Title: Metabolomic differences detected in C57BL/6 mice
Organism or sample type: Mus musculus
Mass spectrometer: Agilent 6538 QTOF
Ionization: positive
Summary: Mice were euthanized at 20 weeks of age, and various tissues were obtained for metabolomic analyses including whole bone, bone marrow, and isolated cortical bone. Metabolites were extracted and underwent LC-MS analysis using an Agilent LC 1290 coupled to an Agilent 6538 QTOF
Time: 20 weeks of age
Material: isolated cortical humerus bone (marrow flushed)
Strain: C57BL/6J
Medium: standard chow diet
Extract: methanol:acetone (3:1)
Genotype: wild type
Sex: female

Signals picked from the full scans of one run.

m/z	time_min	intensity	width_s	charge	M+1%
163.125	0.16	1.2e3	6	-	-
702.850	0.18	5.5e3	7	1	18
305.148	0.18	4.5e3	7	-	-
176.062	0.18	4.3e3	5	-	-
838.824	0.18	3.6e3	35	-	-
243.936	0.18	3.1e3	40	-	-
198.121	0.18	3.0e3	7	-	-
906.814	0.18	2.7e3	32	-	-
453.157	0.18	2.1e3	10	-	-
213.139	0.18	1.6e3	11	-	-
676.854	0.18	1.6e3	19	-	-
198.993	0.18	1.4e3	13	-	-
664.874	0.18	1.2e3	22	-	-
413.275	0.18	1.2e3	6	-	-
923.804	0.18	1.1e3	26	-	-
375.244	0.18	1.0e3	16	-	-
650.834	0.18	1.0e3	8	-	-
291.110	0.20	2.5e3	6	-	-
106.952	0.20	2.2e3	14	-	-
974.800	0.20	2.2e3	31	-	-
259.108	0.20	1.6e3	12	-	-
131.959	0.23	3.7e3	41	-	-
268.958	0.23	3.7e3	40	-	-
106.062	0.23	2.9e3	41	-	-
216.918	0.23	2.8e3	27	-	-
126.969	0.23	2.0e3	37	-	-
147.087	0.23	1.6e3	18	-	-
317.116	0.23	1.5e3	19	-	-
303.135	0.23	1.3e3	7	-	-
388.935	0.23	1.0e3	39	-	-
121.086	0.25	6.3e3	22	-	-
111.088	0.25	3.5e3	32	-	-
262.129	0.25	1.9e3	38	-	-
163.130	0.25	1.7e3	34	-	-
1110.774	0.25	1.2e3	29	-	-
260.044	0.25	1.2e3	19	-	-
338.958	0.25	1.1e3	18	-	-
431.913	0.25	1.0e3	37	-	-
175.030	0.27	4.5e3	41	-	-
298.022	0.27	2.2e3	31	-	-
166.128	0.27	1.8e3	22	-	-
269.991	0.27	1.8e3	26	-	-
515.882	0.27	1.5e3	37	-	-
267.113	0.27	1.5e3	24	-	-
171.182	0.27	1.4e3	25	-	-
178.154	0.27	1.4e3	14	-	-
296.990	0.27	1.2e3	39	-	-
199.125	0.27	1.1e3	11	-	-
152.115	0.30	2.4e3	38	-	-
312.033	0.30	2.4e3	41	-	-
189.010	0.30	1.9e3	38	-	-
106.955	0.30	1.8e3	35	-	-
787.831	0.30	1.6e3	33	-	-
434.939	0.30	1.3e3	15	-	-
499.046	0.30	1.3e3	14	-	-
692.827	0.30	1.2e3	14	-	-
570.911	0.30	1.2e3	40	-	-
336.925	0.30	1.2e3	17	-	-
190.155	0.30	1.0e3	12	-	-
107.965	0.32	5.0e3	41	-	-
770.841	0.32	4.1e3	27	-	-
104.958	0.32	3.2e3	34	-	-
128.140	0.32	3.1e3	25	-	-
160.031	0.32	2.6e3	40	-	-
268.262	0.32	1.5e3	11	-	-
507.324	0.32	1.5e3	41	-	-
149.110	0.32	1.3e3	17	-	-
310.303	0.32	1.2e3	18	-	-
746.881	0.32	1.1e3	26	-	-
365.127	0.32	1.0e3	41	-	-
255.054	0.34	4.1e3	40	-	-
151.126	0.34	3.5e3	42	-	-
198.125	0.34	3.0e3	33	-	-
311.002	0.34	2.0e3	41	-	-
583.873	0.34	1.7e3	33	-	-
608.875	0.34	1.5e3	14	-	-
369.258	0.34	1.3e3	14	-	-
542.919	0.34	1.3e3	29	-	-
456.926	0.34	1.2e3	23	-	-
678.892	0.34	1.2e3	29	-	-
172.029	0.34	1.1e3	16	-	-
298.965	0.36	5.1e3	36	-	-
191.024	0.36	2.0e3	31	-	-
284.326	0.36	1.4e3	20	-	-
240.230	0.36	1.2e3	14	-	-
118.968	0.36	1.1e3	33	-	-
399.305	0.36	1.1e3	22	-	-
256.957	0.39	3.7e3	40	-	-
289.119	0.39	2.7e3	40	-	-
242.922	0.39	2.2e3	22	-	-
227.950	0.39	2.1e3	30	-	-
274.058	0.39	1.9e3	42	-	-
120.078	0.39	1.6e3	22	-	-
383.269	0.39	1.1e3	31	-	-
345.191	0.39	1.1e3	18	-	-
567.882	0.39	1.0e3	20	-	-
403.066	0.39	1.0e3	22	-	-
130.155	0.41	4.4e3	41	-	-
431.060	0.41	2.2e3	40	-	-
254.244	0.41	1.6e3	22	-	-
447.894	0.41	1.3e3	22	-	-
291.116	0.43	3.1e3	29	-	-
311.923	0.43	1.3e3	27	-	-
156.983	0.43	1.2e3	31	-	-
391.029	0.43	1.0e3	39	-	-
161.013	0.45	3.0e3	40	-	-
268.257	0.45	1.5e3	24	-	-
719.843	0.45	1.2e3	39	-	-
150.993	0.45	1.1e3	20	-	-
242.277	0.45	1.0e3	25	-	-
288.150	0.48	2.0e3	40	-	-
638.903	0.48	1.1e3	38	-	-
528.902	0.50	1.5e3	28	-	-
109.081	0.50	1.4e3	22	-	-
190.039	0.52	2.7e3	38	-	-
323.039	0.52	1.6e3	26	-	-
366.950	0.52	1.5e3	18	-	-
296.091	0.52	1.4e3	25	-	-
277.095	0.52	1.4e3	40	-	-
174.010	0.52	1.3e3	37	-	-
540.903	0.52	1.3e3	16	-	-
104.104	0.52	1.2e3	29	-	-
291.110	0.55	2.8e3	18	-	-
177.010	0.55	2.1e3	12	-	-
502.931	0.55	1.5e3	30	-	-
373.225	0.55	1.4e3	31	-	-
447.901	0.55	1.3e3	19	-	-
277.100	0.55	1.2e3	16	-	-
231.058	0.57	3.7e3	26	-	-
233.072	0.57	2.2e3	41	-	-
227.158	0.57	1.7e3	43	-	-
241.039	0.57	1.6e3	37	-	-
163.125	0.57	1.3e3	23	-	-
491.115	0.57	1.2e3	10	-	-
300.983	0.57	1.1e3	33	-	-
149.110	0.57	1.1e3	14	-	-
135.102	0.59	2.8e3	40	-	-
204.058	0.59	2.5e3	31	-	-
389.243	0.59	2.2e3	41	-	-
165.009	0.59	1.9e3	41	-	-
282.973	0.59	1.2e3	22	-	-
270.969	0.61	3.7e3	10	-	-
188.026	0.61	3.4e3	40	-	-
139.121	0.61	3.0e3	38	-	-
245.095	0.61	2.7e3	40	-	-
158.013	0.61	1.6e3	30	-	-
336.944	0.61	1.3e3	12	-	-
303.135	0.61	1.2e3	11	-	-
329.100	0.61	1.2e3	11	-	-
434.939	0.61	1.1e3	12	-	-
295.087	0.64	6.3e3	40	-	-
164.139	0.64	3.7e3	43	-	-
146.978	0.64	2.7e3	41	-	-
113.105	0.64	1.6e3	41	-	-
259.108	0.64	1.4e3	20	-	-
273.160	0.64	1.3e3	10	-	-
474.934	0.64	1.2e3	33	-	-
176.062	0.66	5.1e3	30	-	-
252.965	0.66	1.9e3	12	-	-
369.258	0.66	1.6e3	12	-	-
276.059	0.66	1.4e3	34	-	-
363.076	0.66	1.1e3	14	-	-
118.120	0.68	6.0e3	46	-	-
213.007	0.68	2.4e3	41	-	-
331.204	0.68	1.9e3	41	-	-
355.141	0.68	1.8e3	42	-	-
455.114	0.68	1.8e3	8	-	-
317.116	0.68	1.6e3	16	-	-
379.913	0.68	1.1e3	10	-	-
263.081	0.68	1.1e3	25	-	-
651.864	0.68	1.1e3	14	-	-
355.272	0.68	1.1e3	34	-	-
144.977	0.70	5.3e3	41	-	-
315.187	0.70	2.1e3	42	-	-
198.993	0.70	1.7e3	22	-	-
340.028	0.70	1.0e3	16	-	-
319.145	0.73	3.5e3	41	-	-
190.044	0.73	1.8e3	10	-	-
260.044	0.73	1.3e3	10	-	-
231.053	0.75	4.0e3	11	-	-
282.271	0.75	1.9e3	12	-	-
463.296	0.75	1.1e3	40	-	-
107.070	0.80	3.5e3	41	-	-
192.155	0.80	2.5e3	10	-	-
708.504	0.82	5.5e3	5	-	-
174.143	0.82	1.7e3	16	-	-
604.352	0.84	5.8e3	5	-	-
541.437	0.84	5.6e3	5	-	-
383.065	0.86	5.8e3	7	-	-
693.449	0.86	5.3e3	7	-	-
470.284	0.86	4.6e3	5	-	-
385.062	0.86	4.3e3	7	-	-
288.156	0.86	2.2e3	5	-	-
363.209	0.89	5.6e3	5	-	-
357.195	0.89	5.2e3	5	-	-
263.121	0.89	4.9e3	5	-	-
471.288	0.89	2.6e3	5	-	-
456.324	0.89	2.1e3	5	-	-
299.115	0.89	2.1e3	5	-	-
550.620	0.89	1.2e3	8	-	-
